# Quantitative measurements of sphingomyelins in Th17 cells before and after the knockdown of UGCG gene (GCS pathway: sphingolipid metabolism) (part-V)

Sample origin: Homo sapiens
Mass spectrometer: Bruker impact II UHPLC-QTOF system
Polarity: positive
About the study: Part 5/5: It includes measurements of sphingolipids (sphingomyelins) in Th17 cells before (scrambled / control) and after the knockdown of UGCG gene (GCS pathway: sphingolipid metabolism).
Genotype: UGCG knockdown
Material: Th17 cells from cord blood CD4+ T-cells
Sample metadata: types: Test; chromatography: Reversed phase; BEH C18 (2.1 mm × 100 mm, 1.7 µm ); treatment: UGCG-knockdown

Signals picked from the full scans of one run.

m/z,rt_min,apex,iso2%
835.605,7.59,1.5e3,38
836.597,7.59,9.7e2,-
770.533,7.59,8.5e2,-
748.540,7.59,8.4e2,-
726.655,7.60,9.0e2,-
668.615,7.60,8.6e2,-
898.720,7.61,3.1e3,30
732.608,7.61,2.2e3,-
737.566,7.61,1.3e3,-
924.734,7.61,8.8e2,-
685.548,7.61,8.6e2,-
702.656,7.61,8.0e2,-
753.543,7.62,2.0e3,-
702.532,7.62,1.5e3,-
701.524,7.62,1.5e3,-
833.648,7.62,7.8e2,-
804.680,7.63,1.1e3,-
624.625,7.63,1.1e3,-
346.152,7.63,9.9e2,-
313.271,7.63,7.9e2,-
565.553,7.64,3.2e3,-
605.544,7.64,2.6e3,-
621.519,7.64,2.1e3,-
642.598,7.64,1.3e3,-
283.173,7.64,8.8e2,-
659.479,7.64,8.4e2,-
583.563,7.64,7.4e2,-
872.705,7.65,3.5e3,28
817.627,7.65,1.9e3,-
676.656,7.65,9.6e2,-
796.698,7.65,8.4e2,-
341.304,7.65,7.8e2,-
835.618,7.66,1.3e3,-
668.651,7.66,1.2e3,-
291.054,7.66,9.6e2,-
819.660,7.66,8.9e2,-
819.638,7.66,8.6e2,-
618.614,7.66,7.9e2,-
920.305,7.67,2.9e3,-
921.305,7.67,2.7e3,56
479.479,7.67,1.5e3,-
541.402,7.67,8.0e2,-
750.656,7.68,1.2e3,-
405.348,7.68,1.1e3,-
453.463,7.68,1.0e3,-
471.205,7.68,9.1e2,-
679.535,7.68,8.0e2,-
716.543,7.68,7.4e2,-
288.057,7.68,2.9e3,-
829.711,7.68,1.9e3,-
861.654,7.68,8.7e2,-
859.672,7.68,7.8e2,-
677.471,7.68,7.5e2,-
228.267,7.68,7.5e2,-
756.545,7.68,7.4e2,-
849.617,7.69,1.1e3,-
828.687,7.69,8.1e2,-
721.572,7.70,5.0e3,26
745.570,7.70,3.6e3,29
724.640,7.70,2.1e3,-
846.691,7.70,1.9e3,-
771.585,7.70,1.8e3,43
729.595,7.70,1.1e3,-
661.548,7.70,9.0e2,-
308.051,7.70,8.6e2,-
678.473,7.71,2.7e3,-
646.407,7.71,1.4e3,-
830.713,7.71,1.1e3,-
760.459,7.71,7.9e2,-
846.287,7.71,7.6e2,-
370.257,7.72,4.9e3,-
864.629,7.72,1.0e3,-
393.293,7.72,8.0e2,-
698.628,7.73,1.6e3,-
719.554,7.74,2.1e3,-
658.636,7.74,1.7e3,-
733.548,7.74,8.0e2,-
678.523,7.74,7.8e2,-
704.512,7.74,1.1e3,-
792.563,7.74,8.2e2,-
325.318,7.74,8.0e2,-
691.488,7.75,9.2e2,-
692.489,7.75,8.2e2,-
804.113,7.75,7.5e2,-
703.540,7.76,4.5e3,-
493.494,7.76,1.0e3,-
311.887,7.76,9.6e2,-
569.496,7.76,8.6e2,-
297.239,7.76,7.9e2,-
1056.285,7.77,3.5e3,33
1054.286,7.77,3.1e3,-
240.965,7.77,8.2e2,-
687.564,7.78,2.0e3,-
704.542,7.79,2.5e3,-
906.842,7.79,1.7e3,-
915.678,7.79,1.1e3,-
720.683,7.79,8.0e2,-
628.374,7.79,7.8e2,-
688.596,7.80,4.3e3,22
679.475,7.80,1.4e3,-
836.593,7.80,1.0e3,-
708.693,7.80,9.7e2,-
848.510,7.80,8.3e2,-
894.748,7.80,7.6e2,-
682.667,7.80,7.4e2,-
809.567,7.81,3.4e3,74
230.209,7.81,2.3e3,-
521.326,7.81,1.2e3,-
679.518,7.81,9.7e2,-
577.332,7.81,9.4e2,-
557.442,7.81,7.4e2,-
847.656,7.81,7.4e2,-
290.055,7.82,1.7e3,-
753.586,7.82,8.0e2,-
337.041,7.82,7.6e2,-
790.687,7.83,5.2e3,23
795.643,7.83,2.4e3,-
779.682,7.83,2.0e3,-
608.453,7.83,8.4e2,-
780.698,7.84,1.7e3,-
842.705,7.84,1.4e3,-
306.226,7.84,1.3e3,-
794.719,7.84,8.9e2,-
371.314,7.84,7.9e2,-
814.621,7.84,7.6e2,-
465.391,7.84,7.4e2,-
607.452,7.84,1.5e3,-
994.322,7.84,1.5e3,-
453.194,7.84,9.7e2,-
880.712,7.85,4.4e3,26
463.308,7.85,2.9e3,-
1025.499,7.85,2.7e3,62
843.724,7.85,2.6e3,-
1023.502,7.85,1.9e3,-
1035.529,7.85,1.9e3,34
995.322,7.85,1.8e3,44
464.308,7.85,1.7e3,-
837.631,7.85,1.7e3,-
1033.530,7.85,1.6e3,-
494.267,7.85,1.4e3,-
528.407,7.85,1.3e3,-
377.323,7.85,1.2e3,-
835.584,7.85,1.1e3,-
704.512,7.85,9.9e2,-
921.737,7.85,9.4e2,-
922.743,7.85,8.9e2,-
889.654,7.85,7.8e2,-
708.506,7.85,7.8e2,-
411.197,7.86,2.5e3,-
495.268,7.86,1.3e3,-
754.682,7.86,1.2e3,-
614.603,7.86,9.6e2,-
774.562,7.86,8.8e2,-
1016.536,7.86,8.0e2,-
757.538,7.86,7.8e2,-
798.561,7.87,1.5e3,69
577.515,7.87,9.4e2,-
716.544,7.87,7.8e2,-
768.702,7.87,7.6e2,-
926.751,7.88,1.7e3,-
659.508,7.88,7.5e2,-
790.583,7.89,8.3e2,-
234.916,7.89,7.9e2,-
709.511,7.90,9.5e2,-
847.692,7.90,8.6e2,-
726.528,7.90,7.5e2,-
533.526,7.91,2.1e3,-
595.447,7.91,2.0e3,48
550.553,7.91,1.5e3,-
288.217,7.91,1.3e3,-
706.505,7.91,8.2e2,-
557.442,7.91,7.7e2,-
652.656,7.92,1.8e3,-
877.648,7.92,1.7e3,-
689.522,7.92,7.6e2,-
900.735,7.93,2.6e3,24
856.719,7.93,1.3e3,-
861.677,7.93,9.1e2,-
749.584,7.93,9.0e2,-
679.539,7.93,8.6e2,-
696.646,7.93,7.6e2,-
783.643,7.93,7.4e2,-
773.601,7.94,3.7e3,25
705.505,7.94,1.6e3,-
715.528,7.94,1.5e3,-
467.209,7.94,1.2e3,-
524.537,7.94,8.7e2,-
840.405,7.94,7.7e2,-
717.577,7.95,5.3e3,20
425.396,7.95,3.1e3,-
675.586,7.95,3.0e3,-
752.672,7.95,2.6e3,-
1129.304,7.95,1.3e3,63
757.628,7.95,1.2e3,-
878.650,7.95,1.1e3,-
725.523,7.95,1.0e3,-
1128.305,7.95,9.8e2,-
838.405,7.95,7.4e2,-
691.560,7.95,5.8e3,16
507.510,7.95,3.1e3,-
701.601,7.95,2.6e3,-
367.333,7.95,2.4e3,-
747.620,7.95,1.5e3,-
696.683,7.95,1.5e3,-
509.489,7.95,1.4e3,-
616.459,7.95,1.4e3,-
778.687,7.95,1.4e3,-
615.483,7.95,8.7e2,-
348.274,7.96,5.7e3,-
799.616,7.96,2.2e3,36
569.432,7.96,1.5e3,-
825.632,7.96,1.2e3,-
571.428,7.96,1.2e3,-
804.703,7.96,7.5e2,-
747.586,7.97,2.8e3,-
874.722,7.97,2.2e3,-
440.355,7.97,7.6e2,-
726.656,7.98,2.4e3,-
832.565,7.98,1.1e3,-
841.405,7.98,1.0e3,-
498.521,7.98,8.6e2,-
412.195,7.98,8.0e2,-
383.108,7.98,7.6e2,-
409.199,7.99,4.7e3,-
287.220,7.99,4.6e3,-
917.692,7.99,4.3e3,-
896.763,7.99,2.4e3,-
481.494,7.99,2.0e3,-
856.378,7.99,7.6e2,-
731.602,8.00,2.5e3,-
720.548,8.00,7.7e2,-
902.726,8.00,7.5e2,-
1068.338,8.00,9.6e2,-
726.691,8.00,9.3e2,-
686.661,8.00,8.4e2,-
716.535,8.00,8.3e2,-
289.037,8.01,8.7e2,-
891.669,8.02,2.7e3,-
857.378,8.02,8.5e2,-
865.662,8.03,3.2e3,-
599.500,8.03,2.1e3,-
1069.337,8.03,1.2e3,67
484.381,8.03,1.1e3,-
934.872,8.03,1.0e3,-
547.469,8.04,2.2e3,-
844.734,8.04,2.1e3,-
573.484,8.04,2.0e3,-
565.398,8.04,8.9e2,-
893.671,8.04,8.3e2,-
451.219,8.04,7.9e2,-
547.543,8.04,7.5e2,-
797.659,8.05,6.0e3,21
823.674,8.05,2.5e3,-
849.689,8.05,9.8e2,-
837.597,8.06,2.6e3,46
812.586,8.06,2.5e3,-
866.666,8.06,2.0e3,-
870.738,8.06,1.9e3,-
521.526,8.06,1.8e3,-
625.515,8.06,1.3e3,-
875.695,8.06,9.2e2,-
521.452,8.06,8.9e2,-
609.462,8.06,8.4e2,-
717.559,8.06,7.8e2,-
492.399,8.06,7.4e2,-
813.588,8.06,2.9e3,-
719.519,8.06,1.7e3,-
892.672,8.06,1.6e3,-
863.615,8.06,1.2e3,62
466.249,8.06,1.1e3,-
808.731,8.06,8.6e2,-
325.318,8.06,7.5e2,-
708.505,8.06,7.5e2,-
391.335,8.07,1.5e3,-
811.582,8.08,4.2e3,-
412.069,8.08,2.1e3,-
941.797,8.08,7.5e2,-
660.661,8.09,1.8e3,-
710.698,8.09,1.2e3,-
971.723,8.09,9.3e2,-
700.653,8.09,7.7e2,-
725.552,8.09,7.6e2,-
469.390,8.10,8.9e2,-
885.754,8.10,7.8e2,-
623.498,8.11,9.0e2,-
950.795,8.11,8.4e2,-
677.545,8.11,7.9e2,-
707.547,8.12,3.0e3,54
826.594,8.12,1.3e3,-
705.552,8.12,1.2e3,-
782.713,8.12,1.1e3,-
954.781,8.12,1.1e3,-
804.113,8.12,8.0e2,-
511.144,8.12,2.0e3,-
733.537,8.12,1.4e3,-
430.178,8.12,1.2e3,-
906.683,8.12,1.0e3,-
615.453,8.12,9.3e2,-
790.589,8.12,7.7e2,-
884.750,8.13,1.2e3,-
733.503,8.13,9.5e2,-
804.485,8.13,7.7e2,-
597.484,8.14,1.1e3,-
385.342,8.14,9.3e2,-
724.678,8.14,9.0e2,-
345.836,8.14,7.8e2,-
928.766,8.15,1.4e3,-
604.600,8.15,1.0e3,-
729.633,8.16,2.6e3,-
781.706,8.16,2.0e3,-
905.680,8.16,1.7e3,-
747.612,8.16,1.2e3,-
563.537,8.16,1.0e3,-
733.574,8.16,8.1e2,-
753.555,8.16,7.5e2,-
1111.695,8.16,7.5e2,-
889.709,8.16,7.4e2,-
769.571,8.17,1.0e3,-
801.633,8.17,5.1e3,-
853.663,8.17,2.4e3,26
578.584,8.17,1.3e3,-
308.050,8.17,8.2e2,-
515.143,8.17,7.8e2,-
808.727,8.17,7.5e2,-
780.703,8.18,3.7e3,-
721.557,8.18,2.6e3,27
745.520,8.18,1.7e3,-
561.558,8.18,1.6e3,-
727.541,8.18,1.6e3,50
755.692,8.18,1.5e3,-
623.479,8.18,1.5e3,62
700.624,8.18,1.4e3,-
747.550,8.18,1.4e3,-
730.637,8.18,1.3e3,-
543.338,8.18,8.7e2,-
705.581,8.19,3.0e3,-
785.659,8.19,1.6e3,-
832.734,8.19,1.5e3,-
683.597,8.19,1.5e3,-
439.377,8.19,1.4e3,-
453.428,8.19,1.2e3,-
811.674,8.19,1.2e3,-
698.661,8.19,1.1e3,-
827.648,8.20,4.8e3,-
537.521,8.20,4.2e3,-
775.617,8.20,4.1e3,-
806.719,8.20,3.2e3,-
658.610,8.20,2.4e3,-
600.465,8.20,1.7e3,-
679.539,8.20,1.5e3,-
680.688,8.20,1.3e3,-
784.583,8.20,8.5e2,-
393.292,8.20,7.8e2,-
754.688,8.21,3.2e3,-
903.735,8.21,2.7e3,29
530.169,8.21,1.7e3,-
759.637,8.21,1.7e3,-
284.329,8.21,1.1e3,-
732.720,8.21,9.0e2,-
839.404,8.21,8.3e2,-
943.675,8.22,1.2e3,60
599.462,8.22,8.2e2,-
812.677,8.22,7.9e2,-
724.714,8.23,2.1e3,-
513.143,8.23,1.8e3,-
597.463,8.23,1.4e3,-
902.754,8.23,1.3e3,-
601.516,8.23,4.1e3,-
535.542,8.23,3.6e3,-
552.568,8.23,1.5e3,-
346.153,8.23,8.9e2,-
228.267,8.23,8.6e2,-
877.720,8.24,2.5e3,-
576.504,8.24,2.3e3,-
293.015,8.24,7.6e2,-
573.485,8.25,3.2e3,-
768.398,8.25,2.6e3,-
452.392,8.25,1.7e3,-
917.660,8.25,1.5e3,-
733.610,8.25,8.8e2,-
851.705,8.26,5.3e3,19
509.526,8.26,4.3e3,-
547.470,8.26,3.6e3,-
891.646,8.26,2.3e3,61
526.553,8.26,2.1e3,-
257.245,8.26,1.0e3,-
599.501,8.27,2.4e3,-
549.483,8.27,1.3e3,-
458.344,8.27,8.4e2,-
531.508,8.27,8.1e2,-
628.535,8.27,8.0e2,-
865.630,8.28,4.1e3,63
748.547,8.28,9.0e2,-
924.794,8.28,7.8e2,-
839.614,8.29,5.0e3,62
634.449,8.29,2.3e3,-
945.718,8.29,8.4e2,-
521.453,8.30,1.7e3,-
681.491,8.31,8.7e2,-
307.032,8.32,3.1e3,-
